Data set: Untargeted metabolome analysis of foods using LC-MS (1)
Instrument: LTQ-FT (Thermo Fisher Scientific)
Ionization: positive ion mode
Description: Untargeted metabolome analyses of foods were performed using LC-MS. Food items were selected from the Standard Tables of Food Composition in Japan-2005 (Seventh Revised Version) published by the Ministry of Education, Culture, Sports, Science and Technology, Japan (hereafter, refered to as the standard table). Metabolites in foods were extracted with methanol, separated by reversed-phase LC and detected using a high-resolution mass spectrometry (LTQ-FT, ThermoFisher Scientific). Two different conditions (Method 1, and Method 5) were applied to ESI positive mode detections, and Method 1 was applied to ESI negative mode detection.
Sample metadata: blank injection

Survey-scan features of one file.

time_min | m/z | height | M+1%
84.33 | 502.215 | 2.5e3 | -
84.33 | 355.230 | 2.4e3 | -
84.36 | 373.240 | 4.8e3 | -
84.36 | 283.263 | 3.5e3 | -
84.40 | 323.240 | 3.6e3 | -
84.40 | 285.224 | 3.6e3 | -
84.40 | 424.948 | 2.9e3 | -
84.40 | 269.211 | 2.6e3 | -
84.40 | 460.361 | 2.4e3 | -
84.43 | 394.592 | 3.3e3 | -
84.43 | 920.689 | 2.4e3 | -
84.43 | 472.257 | 2.4e3 | -
84.47 | 424.936 | 3.4e3 | -
84.47 | 460.348 | 2.8e3 | -
84.50 | 552.424 | 3.8e3 | -
84.50 | 394.584 | 3.2e3 | -
84.54 | 313.237 | 2.9e3 | -
84.54 | 360.274 | 2.8e3 | -
84.54 | 269.211 | 2.4e3 | -
84.57 | 789.156 | 4.3e3 | -
84.57 | 552.415 | 4.3e3 | -
84.57 | 285.224 | 3.6e3 | -
84.60 | 253.086 | 2.9e3 | -
84.64 | 311.221 | 5.0e3 | -
84.64 | 424.960 | 2.9e3 | -
84.67 | 431.243 | 2.4e3 | -
84.70 | 690.524 | 6.0e3 | -
84.70 | 613.801 | 5.5e3 | -
84.70 | 789.166 | 4.5e3 | -
84.70 | 424.942 | 3.3e3 | -
84.70 | 394.590 | 2.9e3 | -
84.70 | 422.257 | 2.7e3 | -
84.70 | 502.206 | 2.5e3 | -
84.70 | 328.274 | 2.3e3 | -
84.74 | 552.422 | 3.9e3 | -
84.74 | 283.263 | 3.7e3 | -
84.74 | 357.245 | 3.2e3 | -
84.74 | 285.224 | 2.9e3 | -
84.77 | 445.222 | 2.6e3 | -
84.81 | 332.279 | 6.0e3 | -
84.81 | 552.437 | 3.9e3 | -
84.81 | 460.365 | 2.7e3 | -
84.81 | 920.712 | 2.5e3 | -
84.85 | 690.509 | 4.0e3 | -
84.85 | 253.086 | 3.7e3 | -
84.85 | 552.408 | 2.8e3 | -
84.85 | 314.269 | 2.5e3 | -
84.88 | 343.266 | 4.9e3 | -
84.92 | 789.186 | 4.6e3 | -
84.92 | 323.240 | 3.8e3 | 22
84.92 | 424.953 | 3.3e3 | -
84.92 | 249.206 | 3.3e3 | -
84.92 | 394.600 | 3.2e3 | -
84.92 | 281.247 | 2.9e3 | 26
84.92 | 502.215 | 2.4e3 | -
84.95 | 399.253 | 3.5e3 | -
84.99 | 458.278 | 4.3e3 | -
84.99 | 345.282 | 2.6e3 | -
85.02 | 313.237 | 3.3e3 | -
85.09 | 552.430 | 4.0e3 | -
85.09 | 1381.034 | 3.3e3 | -
85.09 | 424.950 | 3.1e3 | -
85.09 | 390.303 | 3.0e3 | -
85.09 | 314.269 | 2.7e3 | -
85.09 | 328.274 | 2.5e3 | -
85.09 | 460.361 | 2.4e3 | -
85.13 | 613.799 | 5.7e3 | -
85.13 | 342.254 | 3.2e3 | -
85.19 | 360.274 | 2.8e3 | -
85.29 | 311.221 | 4.8e3 | -
85.29 | 552.443 | 4.0e3 | -
85.29 | 424.958 | 3.4e3 | -
85.29 | 394.604 | 3.2e3 | -
85.29 | 460.371 | 2.4e3 | -
85.32 | 281.247 | 2.9e3 | -
85.32 | 395.301 | 2.6e3 | -
85.32 | 1104.858 | 2.4e3 | -
85.36 | 613.843 | 3.1e3 | -
85.36 | 413.233 | 2.7e3 | -
85.36 | 345.282 | 2.7e3 | -
85.36 | 424.963 | 2.5e3 | -
85.40 | 399.253 | 3.7e3 | -
85.40 | 323.240 | 2.6e3 | -
85.43 | 329.232 | 2.6e3 | -
85.47 | 373.240 | 5.6e3 | -
85.47 | 253.086 | 3.5e3 | -
85.47 | 454.283 | 2.3e3 | -
85.50 | 613.813 | 5.9e3 | -
85.50 | 552.434 | 3.8e3 | -
85.50 | 394.599 | 3.0e3 | -
85.50 | 472.257 | 2.3e3 | -
85.50 | 431.243 | 2.3e3 | -
85.57 | 311.222 | 4.8e3 | -
85.57 | 552.453 | 4.5e3 | -
85.57 | 394.611 | 3.6e3 | -
85.57 | 424.965 | 3.6e3 | -
85.57 | 1381.080 | 3.2e3 | -
85.57 | 281.247 | 3.0e3 | -
85.57 | 460.377 | 2.7e3 | -
85.57 | 502.231 | 2.6e3 | -
85.57 | 314.269 | 2.4e3 | -
85.60 | 789.205 | 5.5e3 | -
85.64 | 343.266 | 5.4e3 | 27
85.67 | 283.263 | 3.0e3 | -
85.67 | 345.282 | 3.0e3 | -
85.74 | 342.254 | 2.9e3 | -
85.77 | 552.467 | 4.1e3 | -
85.80 | 789.236 | 3.9e3 | -
85.84 | 394.615 | 4.1e3 | -
85.84 | 283.263 | 3.8e3 | 25
85.84 | 424.968 | 3.7e3 | -
85.84 | 253.086 | 3.4e3 | -
85.84 | 345.282 | 3.1e3 | -
85.87 | 789.223 | 4.4e3 | -
85.87 | 552.459 | 3.3e3 | -
85.87 | 460.382 | 2.6e3 | -
85.87 | 1104.875 | 2.4e3 | -
85.91 | 471.246 | 3.4e3 | -
85.91 | 535.838 | 2.3e3 | -
85.94 | 424.975 | 2.9e3 | -
85.94 | 460.389 | 2.6e3 | -
85.94 | 502.242 | 2.6e3 | -
85.94 | 198.185 | 2.3e3 | -
85.98 | 357.245 | 2.8e3 | -
85.98 | 390.303 | 2.6e3 | -
86.01 | 328.274 | 2.6e3 | -
86.05 | 690.546 | 4.8e3 | -
86.05 | 613.820 | 4.6e3 | -
86.05 | 460.373 | 2.5e3 | -
86.08 | 789.196 | 4.5e3 | -
86.08 | 424.959 | 3.9e3 | -
86.08 | 394.606 | 3.6e3 | -
86.08 | 360.274 | 3.0e3 | -
86.08 | 355.230 | 2.3e3 | -
86.08 | 1104.856 | 2.3e3 | -
86.11 | 295.227 | 2.4e3 | -
86.11 | 313.237 | 2.3e3 | -
86.15 | 472.257 | 3.0e3 | -
86.15 | 249.206 | 2.9e3 | -
86.15 | 424.969 | 2.7e3 | -
86.18 | 552.474 | 2.9e3 | -
86.18 | 298.246 | 2.3e3 | -
86.22 | 342.254 | 2.7e3 | -
86.22 | 445.222 | 2.5e3 | -
86.26 | 311.221 | 4.9e3 | -
86.26 | 373.240 | 3.7e3 | -
86.29 | 613.874 | 5.1e3 | -
86.29 | 364.269 | 3.8e3 | -
86.29 | 552.486 | 3.3e3 | -
86.29 | 613.863 | 2.4e3 | -
86.32 | 281.247 | 3.2e3 | -
86.32 | 920.750 | 2.3e3 | -
86.39 | 373.240 | 4.2e3 | -
86.39 | 327.268 | 2.4e3 | -
86.42 | 690.572 | 6.0e3 | -
86.42 | 613.844 | 5.9e3 | -
86.42 | 789.221 | 4.3e3 | -
86.42 | 552.462 | 3.8e3 | -
86.42 | 424.975 | 3.4e3 | -
86.42 | 394.619 | 3.3e3 | -
86.42 | 1381.094 | 3.0e3 | -
86.42 | 460.385 | 2.5e3 | -
86.42 | 342.254 | 2.3e3 | -
86.46 | 454.283 | 2.9e3 | -
86.49 | 281.247 | 3.1e3 | -
86.49 | 392.287 | 2.4e3 | -
86.52 | 311.221 | 4.2e3 | -
86.52 | 613.853 | 3.3e3 | -
86.52 | 399.253 | 2.3e3 | -
86.59 | 458.278 | 5.4e3 | -
86.59 | 789.205 | 4.0e3 | -
86.62 | 392.287 | 2.6e3 | -
86.66 | 613.821 | 4.9e3 | -
86.66 | 690.545 | 4.8e3 | -
86.66 | 552.440 | 3.5e3 | -
86.66 | 424.955 | 3.0e3 | -
86.66 | 394.604 | 2.9e3 | -
86.69 | 535.838 | 2.8e3 | -
86.69 | 328.274 | 2.5e3 | -
86.72 | 552.454 | 3.0e3 | -
86.72 | 394.613 | 2.7e3 | -
86.75 | 345.282 | 2.9e3 | -
86.75 | 413.233 | 2.4e3 | -
86.79 | 789.195 | 4.4e3 | -
86.79 | 283.263 | 4.2e3 | -
86.79 | 424.960 | 3.6e3 | -
86.79 | 394.608 | 3.5e3 | -
86.79 | 364.269 | 3.3e3 | -
86.79 | 1381.062 | 3.2e3 | -
86.79 | 460.371 | 3.0e3 | -
86.82 | 346.295 | 2.6e3 | -
86.85 | 394.586 | 2.9e3 | -
86.89 | 281.247 | 3.0e3 | -
86.89 | 394.596 | 3.0e3 | -
86.96 | 424.946 | 2.8e3 | -
86.96 | 472.257 | 2.7e3 | -
86.99 | 311.221 | 4.0e3 | 19
86.99 | 281.247 | 3.1e3 | -
87.03 | 283.263 | 4.1e3 | 27
87.03 | 378.248 | 2.7e3 | -
87.03 | 424.939 | 2.7e3 | -
87.06 | 342.254 | 2.5e3 | -
87.06 | 328.274 | 2.5e3 | -
87.10 | 613.777 | 3.0e3 | -
87.10 | 690.494 | 2.9e3 | -
87.13 | 345.282 | 3.5e3 | -
87.13 | 198.185 | 2.4e3 | -
87.17 | 552.413 | 3.2e3 | -
87.17 | 431.243 | 2.6e3 | -
87.20 | 364.269 | 3.9e3 | -
87.20 | 281.247 | 3.0e3 | -
87.20 | 249.206 | 2.9e3 | -
87.20 | 298.245 | 2.7e3 | -
87.24 | 460.352 | 2.6e3 | -
87.24 | 360.274 | 2.3e3 | -
87.27 | 424.935 | 2.6e3 | -
87.27 | 394.582 | 2.5e3 | -
87.27 | 552.403 | 2.3e3 | -
87.30 | 690.520 | 5.8e3 | -
87.30 | 789.161 | 4.6e3 | -
87.30 | 552.421 | 3.7e3 | -
87.30 | 394.589 | 3.0e3 | -
87.30 | 424.941 | 2.8e3 | -
87.30 | 920.683 | 2.3e3 | -
87.40 | 311.221 | 4.0e3 | -
87.40 | 281.247 | 3.4e3 | -
87.40 | 690.562 | 3.4e3 | -
87.44 | 253.086 | 3.0e3 | -
87.47 | 283.263 | 3.8e3 | -
87.47 | 249.206 | 2.9e3 | -
87.47 | 424.954 | 2.3e3 | -
87.47 | 422.257 | 2.3e3 | -
87.51 | 1380.987 | 3.1e3 | -
87.51 | 298.246 | 2.7e3 | -
87.54 | 789.170 | 4.2e3 | -
87.54 | 552.430 | 4.2e3 | -
87.54 | 394.595 | 3.1e3 | -
87.54 | 1381.010 | 3.1e3 | -
87.54 | 424.949 | 3.1e3 | -
87.54 | 413.233 | 2.7e3 | -
87.54 | 460.360 | 2.6e3 | -
87.54 | 920.695 | 2.4e3 | -
87.54 | 502.211 | 2.3e3 | -
87.57 | 314.269 | 3.7e3 | 28
87.57 | 392.287 | 2.3e3 | -
87.61 | 613.822 | 5.7e3 | -
87.61 | 690.546 | 5.4e3 | -
87.61 | 789.195 | 4.0e3 | -
87.61 | 313.237 | 2.4e3 | -
87.64 | 789.182 | 4.1e3 | -
87.64 | 552.440 | 2.9e3 | -
87.64 | 394.604 | 2.3e3 | -
87.71 | 298.246 | 2.8e3 | -
87.71 | 279.232 | 2.5e3 | -
87.74 | 394.614 | 3.1e3 | -
87.74 | 454.283 | 3.1e3 | -
87.74 | 422.295 | 2.6e3 | -
87.77 | 613.838 | 5.7e3 | -
87.77 | 253.086 | 3.0e3 | -
87.77 | 445.222 | 2.6e3 | -
87.81 | 394.597 | 3.5e3 | -
87.81 | 249.206 | 3.0e3 | -
87.81 | 346.295 | 2.6e3 | -
87.88 | 535.838 | 3.9e3 | -
87.88 | 281.247 | 3.1e3 | -
87.88 | 392.287 | 2.6e3 | -
87.91 | 613.790 | 5.6e3 | -
87.91 | 373.240 | 5.1e3 | -
87.91 | 345.282 | 3.7e3 | -
87.91 | 424.937 | 3.1e3 | -
87.91 | 460.348 | 2.5e3 | -
87.94 | 690.510 | 5.8e3 | -
87.94 | 381.243 | 2.3e3 | -
87.98 | 424.930 | 2.8e3 | -
88.01 | 357.245 | 2.4e3 | -
88.04 | 613.796 | 4.9e3 | -
88.04 | 311.221 | 3.6e3 | -
88.04 | 394.592 | 2.8e3 | -
88.04 | 424.942 | 2.3e3 | -
88.08 | 342.254 | 2.3e3 | 22
88.11 | 360.274 | 2.6e3 | -
88.11 | 427.291 | 2.3e3 | -
88.15 | 328.275 | 2.9e3 | -
88.18 | 613.815 | 4.9e3 | -
88.18 | 789.169 | 4.0e3 | -
88.18 | 552.432 | 3.1e3 | -
88.18 | 279.232 | 2.9e3 | -
88.18 | 460.365 | 2.5e3 | -
88.21 | 314.269 | 3.9e3 | -
88.21 | 552.424 | 3.5e3 | -
88.21 | 1024.620 | 2.5e3 | -
88.25 | 283.263 | 4.3e3 | -
88.28 | 267.171 | 4.1e3 | -
88.28 | 249.206 | 3.1e3 | -
88.28 | 424.952 | 2.5e3 | -
88.28 | 440.304 | 2.5e3 | -
88.32 | 1381.039 | 2.7e3 | -
88.35 | 298.246 | 3.1e3 | -
88.38 | 613.821 | 5.6e3 | -
88.38 | 281.247 | 3.0e3 | -
88.41 | 342.254 | 2.6e3 | -
88.41 | 360.274 | 2.6e3 | -
88.45 | 613.782 | 5.9e3 | -
88.45 | 346.259 | 5.6e3 | -
88.45 | 789.137 | 4.6e3 | -
88.45 | 552.406 | 4.1e3 | -
88.45 | 424.928 | 3.2e3 | -
88.45 | 394.577 | 3.1e3 | -
88.45 | 613.768 | 3.1e3 | -
88.45 | 552.394 | 2.3e3 | -
88.48 | 980.595 | 4.9e3 | 55
88.48 | 279.232 | 3.3e3 | -
88.48 | 1380.956 | 2.9e3 | -
88.52 | 422.257 | 2.9e3 | -
88.52 | 394.587 | 2.3e3 | -
88.55 | 298.246 | 3.3e3 | -
88.58 | 613.808 | 4.7e3 | -
88.58 | 283.263 | 4.5e3 | -
88.61 | 1104.779 | 2.4e3 | -
88.61 | 328.274 | 2.3e3 | -
88.65 | 502.186 | 2.4e3 | -
88.68 | 789.146 | 4.2e3 | -
88.68 | 552.413 | 3.6e3 | -
88.68 | 394.580 | 2.7e3 | -
88.68 | 424.932 | 2.7e3 | -
88.68 | 502.192 | 2.5e3 | -
88.68 | 253.086 | 2.3e3 | -
88.71 | 281.247 | 3.0e3 | -
88.78 | 613.794 | 3.8e3 | -
88.81 | 313.237 | 2.6e3 | -
88.81 | 279.232 | 2.5e3 | -
88.85 | 299.240 | 3.4e3 | -
88.88 | 690.522 | 6.0e3 | -
88.88 | 343.266 | 5.9e3 | 21
88.88 | 394.590 | 3.3e3 | -
88.88 | 424.944 | 3.3e3 | -
88.88 | 1380.996 | 3.1e3 | -
88.88 | 378.248 | 2.6e3 | 28
88.88 | 460.356 | 2.3e3 | -
88.92 | 789.168 | 4.3e3 | -
88.92 | 787.462 | 3.5e3 | -
88.92 | 281.247 | 3.2e3 | -
88.92 | 502.205 | 2.3e3 | -
88.92 | 360.274 | 2.3e3 | -
88.95 | 311.221 | 3.4e3 | -
88.95 | 249.206 | 2.7e3 | -
88.95 | 422.257 | 2.3e3 | -
88.98 | 690.538 | 5.5e3 | -
88.98 | 613.814 | 5.2e3 | -
88.98 | 552.435 | 3.1e3 | -
88.98 | 394.601 | 2.7e3 | -
88.98 | 357.245 | 2.6e3 | -
89.02 | 690.562 | 3.3e3 | -
89.02 | 299.240 | 3.2e3 | -
89.05 | 431.243 | 3.0e3 | -
89.05 | 552.445 | 2.7e3 | -
89.05 | 427.291 | 2.4e3 | -
89.09 | 328.274 | 3.0e3 | -
89.09 | 394.596 | 2.4e3 | -
89.09 | 279.232 | 2.3e3 | -
89.13 | 690.523 | 4.5e3 | -
89.13 | 552.424 | 2.8e3 | -
89.13 | 440.304 | 2.6e3 | -
89.13 | 392.287 | 2.5e3 | -
89.20 | 535.838 | 4.2e3 | -
89.20 | 743.436 | 4.0e3 | -
89.20 | 298.246 | 3.6e3 | -
89.23 | 422.257 | 2.8e3 | -
89.23 | 394.603 | 2.8e3 | -
89.27 | 613.823 | 5.0e3 | -
89.30 | 281.247 | 3.8e3 | -
89.30 | 314.269 | 3.4e3 | -
89.30 | 279.232 | 3.3e3 | -
89.30 | 249.206 | 3.0e3 | -
89.30 | 394.606 | 2.5e3 | -
89.33 | 378.248 | 2.5e3 | -
89.33 | 333.283 | 2.4e3 | -
89.37 | 831.488 | 4.5e3 | 47
89.40 | 613.793 | 6.0e3 | -
89.40 | 552.413 | 3.2e3 | -
89.40 | 394.584 | 2.6e3 | -
89.44 | 552.419 | 3.9e3 | -
89.44 | 472.257 | 3.6e3 | -
89.44 | 394.587 | 3.0e3 | -
89.44 | 788.465 | 2.9e3 | -
89.44 | 313.237 | 2.7e3 | -
89.47 | 283.263 | 4.2e3 | -
89.47 | 424.929 | 3.4e3 | -
89.50 | 364.269 | 3.4e3 | -
89.50 | 279.232 | 3.1e3 | -
89.53 | 424.940 | 3.4e3 | -
89.53 | 502.196 | 2.5e3 | -
89.56 | 298.245 | 3.0e3 | -
89.56 | 253.086 | 2.5e3 | -
89.60 | 1380.980 | 3.0e3 | -
89.60 | 460.351 | 2.7e3 | -
89.63 | 789.137 | 4.6e3 | -
89.63 | 502.186 | 2.3e3 | -
89.66 | 346.295 | 3.5e3 | -
89.66 | 249.206 | 3.4e3 | -
